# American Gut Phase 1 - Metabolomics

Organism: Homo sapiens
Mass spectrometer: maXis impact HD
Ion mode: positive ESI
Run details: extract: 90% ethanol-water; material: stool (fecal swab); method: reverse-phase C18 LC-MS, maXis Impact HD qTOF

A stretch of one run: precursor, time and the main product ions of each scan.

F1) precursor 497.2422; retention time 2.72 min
437.237 17
438.242 4
495.162 2
495.241 100
495.386 1
497.238 6

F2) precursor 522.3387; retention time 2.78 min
87.046 3
89.060 44
133.087 44
177.113 21
221.138 6
503.306 100
504.311 20
505.313 5
520.333 87
522.339 5

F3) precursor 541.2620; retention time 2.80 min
303.978 4
426.140 3
431.317 3
481.261 14
481.905 3
482.259 9
517.944 5
535.029 3
539.266 100
541.257 70

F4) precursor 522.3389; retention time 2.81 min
89.061 51
133.087 55
177.113 24
221.140 5
265.163 5
503.306 100
504.309 22
505.310 6
520.333 90
522.336 7

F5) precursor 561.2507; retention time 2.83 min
171.089 9
237.064 10
300.154 16
332.838 11
340.838 10
479.109 10
480.080 16
504.290 10
541.150 10
561.250 100

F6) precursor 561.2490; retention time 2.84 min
158.114 9
158.934 10
261.101 7
305.114 8
306.990 8
317.024 8
422.941 8
470.825 8
547.336 30
561.249 100

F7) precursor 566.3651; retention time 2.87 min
87.044 2
89.061 22
133.087 27
177.113 10
221.140 4
547.333 66
548.335 17
549.337 4
564.359 100
566.366 7

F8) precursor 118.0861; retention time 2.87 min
91.053 11
94.944 5
118.088 100

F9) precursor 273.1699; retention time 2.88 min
89.060 23
133.080 9
177.114 8
194.865 8
200.136 10
238.045 9
245.010 9
248.899 9
271.134 8
273.168 100

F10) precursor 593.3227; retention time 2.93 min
89.061 68
103.040 100
133.086 83
177.113 33
221.139 19
235.119 17
539.269 33
575.292 43
591.361 66
593.322 45

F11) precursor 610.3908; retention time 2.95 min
87.045 2
89.060 19
133.087 20
177.113 10
221.139 3
591.358 43
592.363 12
593.363 3
608.386 100
610.389 7

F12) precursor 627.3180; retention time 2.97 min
133.097 2
311.002 2
569.309 20
570.323 6
571.311 3
624.032 11
624.089 3
624.381 6
625.366 2
627.322 100

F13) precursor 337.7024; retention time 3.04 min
89.061 83
133.086 100
144.077 47
164.073 53
166.092 44
182.080 61
207.052 43
210.119 33
251.080 35
329.682 37

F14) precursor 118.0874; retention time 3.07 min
100.112 7
118.087 100

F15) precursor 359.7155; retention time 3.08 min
89.061 100
133.085 72
144.077 38
166.090 49
177.115 21
188.105 78
210.118 28
277.097 23
340.713 28
351.203 55

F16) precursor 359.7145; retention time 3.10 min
89.060 90
124.082 19
133.087 100
144.078 48
166.091 42
177.113 26
188.106 37
340.219 19
341.219 18
351.200 46

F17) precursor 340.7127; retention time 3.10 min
80.057 19
89.061 100
102.067 10
133.086 43
146.094 15
155.101 12
177.111 9
179.111 7
182.071 6
200.133 7

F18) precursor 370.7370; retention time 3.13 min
89.060 91
102.070 33
133.088 100
146.094 14
155.098 41
166.087 15
177.112 30
199.128 33
221.136 17
243.145 14

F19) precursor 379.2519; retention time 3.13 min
89.061 100
102.069 24
124.084 15
133.085 63
177.113 41
199.125 22
221.137 22
243.155 22
265.163 21
362.225 52

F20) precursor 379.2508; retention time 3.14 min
89.061 100
133.087 90
144.079 24
177.115 47
199.122 14
221.141 43
243.154 19
362.221 62
362.727 26
373.214 17

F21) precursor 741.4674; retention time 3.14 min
87.045 12
89.061 90
133.087 93
175.097 9
177.112 29
221.137 7
723.365 7
723.439 55
724.436 19
741.465 100

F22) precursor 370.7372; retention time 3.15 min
80.054 13
89.061 100
102.066 10
124.083 10
133.087 90
155.101 47
177.114 62
199.126 15
221.140 21
243.155 13

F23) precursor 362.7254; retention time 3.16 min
80.054 11
89.060 56
102.067 21
133.087 100
146.100 13
155.098 10
168.109 16
175.101 8
177.111 30
221.141 10

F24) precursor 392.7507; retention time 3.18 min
89.060 100
102.068 13
133.087 51
155.098 25
166.093 12
177.112 57
199.127 15
221.138 18
243.153 15
391.195 15

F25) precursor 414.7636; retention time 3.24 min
87.046 17
89.060 100
124.084 9
133.087 92
164.104 11
177.114 77
199.129 16
221.141 21
243.162 9
413.198 14

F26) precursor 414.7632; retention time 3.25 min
89.061 84
103.038 10
133.087 100
134.089 17
155.099 24
177.114 42
199.125 21
221.141 45
265.168 13
413.212 9

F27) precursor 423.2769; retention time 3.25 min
89.060 100
124.078 12
133.087 67
177.114 41
199.126 24
221.139 28
243.154 15
406.252 51
407.251 13
417.241 18

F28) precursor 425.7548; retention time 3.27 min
89.061 92
102.070 26
133.086 100
144.078 42
166.092 26
177.113 55
188.105 33
254.146 38
406.246 28
417.242 32

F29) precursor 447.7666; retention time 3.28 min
80.055 20
89.060 100
133.087 75
144.078 25
177.109 28
254.148 42
428.265 37
428.774 20
439.253 26
439.758 27

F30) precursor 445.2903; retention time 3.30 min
89.060 60
133.087 100
166.089 17
177.115 22
221.140 46
243.154 16
265.170 17
428.260 44
436.776 24
439.254 19

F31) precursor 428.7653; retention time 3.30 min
87.045 30
89.061 100
102.068 18
124.082 17
133.086 89
155.100 35
177.113 47
199.133 19
221.133 13
243.156 15

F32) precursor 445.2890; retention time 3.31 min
89.062 100
133.088 89
144.077 33
166.093 31
177.110 50
199.126 26
221.141 55
243.152 30
428.261 51
436.775 44

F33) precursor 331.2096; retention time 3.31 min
95.090 2
137.002 3
147.122 2
168.924 2
178.206 2
255.115 3
271.061 3
326.084 3
329.196 15
331.212 100

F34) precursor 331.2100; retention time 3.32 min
144.140 3
149.055 3
214.877 5
227.085 3
227.201 3
233.145 3
255.123 4
296.984 3
329.193 20
331.211 100

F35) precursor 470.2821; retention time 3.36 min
89.061 100
133.087 61
144.077 14
166.090 35
177.112 11
188.103 26
221.137 26
450.782 11
461.266 15
462.266 11

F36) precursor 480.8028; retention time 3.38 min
80.054 8
87.047 7
89.061 100
133.087 73
144.079 12
177.113 31
199.128 13
221.140 21
265.168 15
472.289 12

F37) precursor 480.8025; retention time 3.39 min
80.055 16
89.061 75
102.068 21
131.073 23
133.086 100
144.077 19
177.114 60
210.120 16
221.140 32
265.170 16

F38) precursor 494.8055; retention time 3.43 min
87.042 10
89.061 100
117.096 11
133.086 83
168.111 14
177.113 83
199.126 20
221.138 24
243.147 10
487.787 13

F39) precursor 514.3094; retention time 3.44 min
87.045 28
89.061 100
133.087 81
166.092 39
177.112 28
199.124 30
210.119 23
221.136 26
502.823 34
505.293 54

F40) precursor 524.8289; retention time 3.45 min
89.061 100
90.067 13
133.086 77
177.111 42
199.128 39
210.116 14
221.136 15
265.168 16
516.315 15
523.280 30

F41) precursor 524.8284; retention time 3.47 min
89.060 100
133.088 91
177.113 72
199.126 36
221.138 26
243.149 14
265.166 16
516.323 22
523.278 21
524.829 16

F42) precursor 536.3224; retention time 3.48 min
89.061 90
133.085 69
177.112 100
193.049 53
232.129 31
516.319 25
525.830 22
527.307 37
527.806 32
536.318 48

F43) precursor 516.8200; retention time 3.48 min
80.055 20
89.061 100
133.085 36
134.091 13
142.939 14
177.113 60
221.141 34
263.935 13
309.137 20
503.306 14

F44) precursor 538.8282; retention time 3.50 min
80.057 14
89.060 87
124.081 16
133.087 100
155.099 35
177.114 52
199.126 41
221.143 27
265.166 13
527.812 13

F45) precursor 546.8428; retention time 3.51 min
80.056 23
87.047 27
89.061 100
131.068 25
133.087 89
155.097 20
166.086 23
177.113 66
199.123 20
221.141 40

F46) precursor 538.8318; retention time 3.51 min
89.061 100
133.085 97
155.103 31
168.107 19
177.113 90
193.048 22
199.128 23
221.138 61
527.815 20
532.313 22

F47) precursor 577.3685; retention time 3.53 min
89.061 78
133.086 100
177.111 44
193.052 29
560.344 25
568.855 72
569.358 48
569.860 30
571.332 42
577.374 72

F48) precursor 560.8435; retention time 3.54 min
89.061 89
102.071 15
131.075 14
133.087 100
146.094 20
155.100 20
177.113 54
199.115 19
221.140 23
265.167 22

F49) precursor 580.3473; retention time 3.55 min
89.061 100
133.086 92
155.102 23
177.112 57
193.048 38
243.154 27
571.333 28
571.838 35
577.369 35
580.348 44

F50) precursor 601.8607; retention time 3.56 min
89.061 74
133.087 100
177.114 52
221.140 24
590.863 52
591.366 38
593.350 32
599.375 48
599.882 38
601.860 65

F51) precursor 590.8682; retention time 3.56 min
87.045 23
89.060 70
133.087 100
177.111 58
178.115 17
221.143 15
283.175 15
582.357 13
589.311 21
590.862 14

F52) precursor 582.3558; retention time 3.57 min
89.061 99
102.068 28
131.070 22
133.087 100
177.112 30
199.124 53
221.141 39
265.164 49
571.323 23
579.847 29

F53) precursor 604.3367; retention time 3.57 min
89.060 29
133.087 52
166.094 23
177.113 25
298.174 23
593.351 42
593.847 22
601.862 76
602.363 39
604.334 100

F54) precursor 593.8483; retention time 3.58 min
89.061 93
124.081 20
133.087 100
166.098 16
177.113 42
221.143 27
230.157 18
532.651 14
542.837 17
590.867 16

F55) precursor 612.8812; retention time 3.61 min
89.061 100
117.092 10
133.088 29
155.098 12
177.114 47
221.138 18
295.690 19
591.405 11
611.318 20
612.876 34

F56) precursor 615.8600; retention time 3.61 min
89.061 59
133.088 100
177.113 47
221.141 34
245.944 10
246.925 10
276.155 15
339.718 15
613.343 18
613.895 13

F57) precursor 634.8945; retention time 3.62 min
87.046 22
89.061 94
107.072 18
133.087 100
177.113 77
221.139 27
243.151 22
626.384 25
631.359 20
634.899 18

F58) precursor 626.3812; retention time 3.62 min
89.061 49
133.085 33
177.112 42
221.140 20
243.152 10
289.938 15
623.036 100
623.871 27
624.031 28
624.379 10

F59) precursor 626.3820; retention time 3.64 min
133.086 19
177.114 20
221.147 11
243.153 9
289.947 11
541.012 10
622.034 10
623.032 100
624.031 23
624.382 11

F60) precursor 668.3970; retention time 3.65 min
89.061 28
133.087 100
177.114 52
193.053 64
656.909 34
657.404 49
659.891 28
665.419 70
665.917 59
668.400 34

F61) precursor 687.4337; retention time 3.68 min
89.061 46
133.086 65
199.133 12
295.696 16
320.193 12
678.918 38
679.414 40
679.924 22
681.393 19
687.437 100

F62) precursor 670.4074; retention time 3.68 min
89.062 75
124.083 31
133.087 100
134.090 16
177.112 52
265.173 19
440.817 17
667.854 18
667.907 36
668.897 36

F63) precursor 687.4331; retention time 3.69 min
89.061 48
133.087 51
177.109 21
678.923 47
679.389 20
679.427 24
679.930 18
681.402 25
681.884 20
687.433 100

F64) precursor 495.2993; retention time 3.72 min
89.062 26
124.083 5
133.088 14
177.112 18
188.105 10
396.327 61
414.336 100
415.335 17
416.340 10
495.301 23

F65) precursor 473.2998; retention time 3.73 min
89.060 100
102.069 32
131.070 20
133.088 88
146.093 21
166.090 22
177.112 70
221.135 25
345.146 24
398.424 16

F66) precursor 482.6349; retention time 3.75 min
87.051 20
89.061 39
124.083 23
133.086 100
144.078 24
146.095 12
177.112 33
199.125 28
206.782 12
243.140 14

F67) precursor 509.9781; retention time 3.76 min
87.046 25
89.060 100
124.083 28
133.086 69
144.078 24
166.091 43
177.112 59
210.119 39
221.142 35
243.151 29

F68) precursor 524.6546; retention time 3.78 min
89.060 77
133.087 100
175.098 19
177.113 61
188.106 23
199.128 39
210.115 22
221.140 39
232.128 27
254.140 22

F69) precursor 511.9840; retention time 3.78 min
89.060 32
133.087 100
155.100 39
166.090 23
177.116 49
188.107 39
199.126 38
210.117 22
221.142 18
265.167 17

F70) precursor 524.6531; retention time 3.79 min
89.061 96
124.084 30
133.088 100
144.078 34
146.088 21
166.089 27
168.107 24
177.116 26
232.138 24
265.162 19

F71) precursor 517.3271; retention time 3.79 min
80.056 18
89.060 100
133.084 74
177.113 30
188.073 13
188.107 11
199.127 22
210.126 19
221.137 28
243.151 19

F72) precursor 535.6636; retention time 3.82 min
89.061 100
102.070 25
133.085 82
166.092 20
177.112 47
178.117 16
188.100 42
208.135 17
221.136 35
339.092 21

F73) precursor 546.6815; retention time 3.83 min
80.053 13
89.061 72
133.088 100
144.083 20
177.110 24
188.106 15
199.124 17
221.140 33
254.146 16
447.465 15

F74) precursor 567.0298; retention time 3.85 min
89.060 97
124.081 53
133.086 96
177.115 100
199.129 25
221.143 32
254.150 21
295.700 43
548.358 18
561.694 21

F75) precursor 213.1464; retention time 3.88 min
83.021 6
122.019 5
125.095 6
154.004 5
155.129 6
167.021 7
195.068 8
195.132 10
201.094 6
213.147 100

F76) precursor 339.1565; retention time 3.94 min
107.086 9
149.100 8
171.143 15
183.053 10
275.057 9
301.073 8
301.199 9
311.160 11
313.937 9
339.157 100

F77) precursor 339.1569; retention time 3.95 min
105.070 7
131.088 7
178.030 7
207.051 8
245.025 7
253.055 7
266.087 7
273.140 7
296.167 7
339.154 100

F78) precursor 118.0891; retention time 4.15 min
117.069 12
118.087 100

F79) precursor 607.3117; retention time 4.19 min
166.087 100
291.175 82
292.176 29
293.184 21
357.145 32
480.213 25
482.225 27
541.581 17
587.309 17
607.306 63

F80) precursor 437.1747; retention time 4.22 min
165.074 15
201.170 12
271.197 13
290.088 11
296.155 12
346.161 15
377.158 12
381.256 15
399.279 14
437.175 100

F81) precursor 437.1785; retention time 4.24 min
89.064 8
93.071 7
228.101 6
235.134 18
320.208 8
333.195 6
397.325 7
412.875 9
435.299 7
437.181 100

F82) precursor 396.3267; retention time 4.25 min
120.091 6
147.082 13
213.095 6
248.077 6
264.874 7
292.899 7
344.096 6
367.708 7
394.317 6
396.327 100

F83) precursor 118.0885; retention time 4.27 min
117.068 10
118.088 100

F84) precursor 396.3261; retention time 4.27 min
139.066 3
181.045 4
195.130 3
209.067 3
213.167 3
302.137 3
337.154 3
354.972 4
383.223 3
396.326 100

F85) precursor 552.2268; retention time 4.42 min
223.076 11
395.221 22
396.225 12
413.240 74
431.238 17
493.182 16
511.208 32
529.212 100
530.220 26
547.216 18

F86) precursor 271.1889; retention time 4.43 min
81.072 8
95.085 9
140.995 8
168.092 12
200.892 9
233.100 13
235.172 11
238.914 8
250.123 12
271.186 100

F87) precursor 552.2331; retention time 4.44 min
395.219 12
413.238 51
414.247 25
511.203 33
512.201 16
529.212 100
530.220 41
531.232 10
533.210 7
547.238 7

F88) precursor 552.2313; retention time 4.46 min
249.080 15
395.229 24
413.237 41
431.247 23
511.209 38
512.212 23
529.217 100
530.219 33
531.223 27
547.227 23

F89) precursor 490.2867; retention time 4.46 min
139.074 10
181.126 10
189.164 10
195.139 17
247.165 10
250.188 9
301.216 11
357.280 100
358.287 28
392.321 35

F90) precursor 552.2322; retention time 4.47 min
395.225 24
413.246 20
431.247 27
449.250 12
493.195 19
494.195 12
511.209 28
529.213 100
531.221 13
547.223 16

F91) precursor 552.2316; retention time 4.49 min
395.229 16
413.235 39
414.237 12
431.262 18
493.192 33
512.202 21
529.213 100
530.217 59
531.218 15
547.224 25

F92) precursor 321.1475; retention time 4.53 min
86.096 7
93.076 10
147.034 7
229.055 8
235.169 6
264.067 11
304.222 7
309.141 7
319.147 14
321.145 100

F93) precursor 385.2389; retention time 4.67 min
121.105 8
161.098 9
173.090 11
174.102 8
231.147 9
351.228 8
360.958 8
367.226 11
383.162 32
385.240 100

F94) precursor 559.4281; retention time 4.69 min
115.076 22
117.091 51
133.103 19
175.135 71
233.180 33
291.230 33
541.402 100
542.397 38
543.408 26
559.433 39

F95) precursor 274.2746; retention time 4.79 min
196.115 10
203.092 7
208.961 9
221.078 10
246.891 8
256.261 13
264.121 7
274.276 100

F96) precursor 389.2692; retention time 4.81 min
139.074 13
145.099 22
151.115 13
161.103 10
173.134 16
193.122 13
353.251 14
356.990 11
371.259 21
389.271 100

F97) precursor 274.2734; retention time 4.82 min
81.069 7
133.102 12
145.105 11
186.915 9
194.040 8
197.136 9
231.215 15
254.936 12
256.266 10
274.276 100

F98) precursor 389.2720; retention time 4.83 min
175.112 18
189.129 14
259.071 19
313.165 16
316.238 13
355.262 13
356.275 16
371.232 14
387.245 23
389.272 100

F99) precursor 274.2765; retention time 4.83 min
88.076 9
121.103 9
128.065 7
141.091 7
144.061 8
167.083 11
214.908 9
224.121 8
229.198 9
274.273 100

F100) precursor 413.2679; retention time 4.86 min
109.100 5
146.096 5
161.135 5
195.122 5
259.181 5
260.086 5
265.084 5
273.025 5
379.242 5
413.269 100

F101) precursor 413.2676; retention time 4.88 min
84.079 8
182.125 8
206.026 8
242.215 9
276.162 10
312.015 8
347.269 10
368.310 9
389.163 9
413.267 100

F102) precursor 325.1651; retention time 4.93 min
95.081 9
119.084 10
174.991 13
197.088 9
202.077 9
202.218 9
252.073 9
263.130 9
323.182 26
325.161 100

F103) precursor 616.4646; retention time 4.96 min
117.091 78
133.089 47
212.914 46
243.942 60
248.919 45
254.927 46
269.936 45
329.964 70
415.969 47
616.456 100

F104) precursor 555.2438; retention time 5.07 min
101.058 57
124.077 51
145.103 50
146.108 54
174.147 45
435.208 100
490.771 65
495.213 77
502.263 52
553.260 73

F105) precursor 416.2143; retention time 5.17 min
85.029 3
107.085 3
119.087 100
120.088 7
129.055 5
133.103 3
135.082 17
136.084 3
281.136 3
409.156 3

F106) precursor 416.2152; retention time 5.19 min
99.050 3
107.082 3
119.086 100
120.090 11
126.102 3
129.057 4
135.080 21
147.067 5
391.143 9
409.158 5

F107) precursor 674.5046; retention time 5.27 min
117.087 10
175.138 21
176.139 15
233.173 9
291.211 21
357.151 20
385.747 9
657.463 21
659.470 12
674.510 100

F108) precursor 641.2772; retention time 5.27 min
117.029 10
129.066 9
145.104 13
199.149 13
343.090 9
425.864 9
519.245 9
561.280 12
639.292 25
641.283 100

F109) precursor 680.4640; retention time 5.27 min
163.058 5
192.098 4
306.176 4
330.212 5
357.148 4
379.239 5
586.979 4
623.327 5
628.033 4
680.463 100

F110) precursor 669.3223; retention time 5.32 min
89.063 13
117.092 20
337.194 14
337.246 11
357.148 100
358.156 11
405.324 11
470.011 13
529.074 12
666.468 13

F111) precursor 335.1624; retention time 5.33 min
89.058 6
123.082 5
128.063 4
151.140 5
159.115 5
216.806 6
217.063 6
264.764 7
272.848 5
335.164 100

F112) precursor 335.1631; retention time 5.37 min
85.101 7
194.101 7
199.119 11
210.065 9
222.140 7
257.197 8
285.984 6
317.251 7
333.195 6
335.161 100

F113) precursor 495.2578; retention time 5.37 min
121.102 19
148.126 13
235.168 13
349.238 17
355.208 15
395.155 13
423.165 13
493.241 20
493.272 13
495.261 100

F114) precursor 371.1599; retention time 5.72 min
92.058 6
131.083 7
132.970 6
169.093 6
171.009 6
205.084 5
209.139 7
263.091 10
346.215 14
371.163 100

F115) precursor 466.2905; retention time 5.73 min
277.005 17
294.279 20
325.276 100
326.271 24
327.282 14
367.344 16
419.178 23
437.187 14
459.168 17
466.288 58

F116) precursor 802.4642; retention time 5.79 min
89.060 8
313.284 12
356.227 9
433.234 64
434.247 10
476.222 9
476.280 100
477.276 16
757.341 9
799.530 8

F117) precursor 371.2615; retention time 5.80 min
93.070 34
129.075 32
129.121 27
131.090 28
143.091 30
161.134 31
175.112 35
311.263 46
353.251 42
371.265 100

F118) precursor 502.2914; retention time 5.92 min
203.178 41
339.287 33
397.180 22
415.182 35
433.189 58
451.204 29
456.215 32
459.255 46
460.263 30
502.296 100
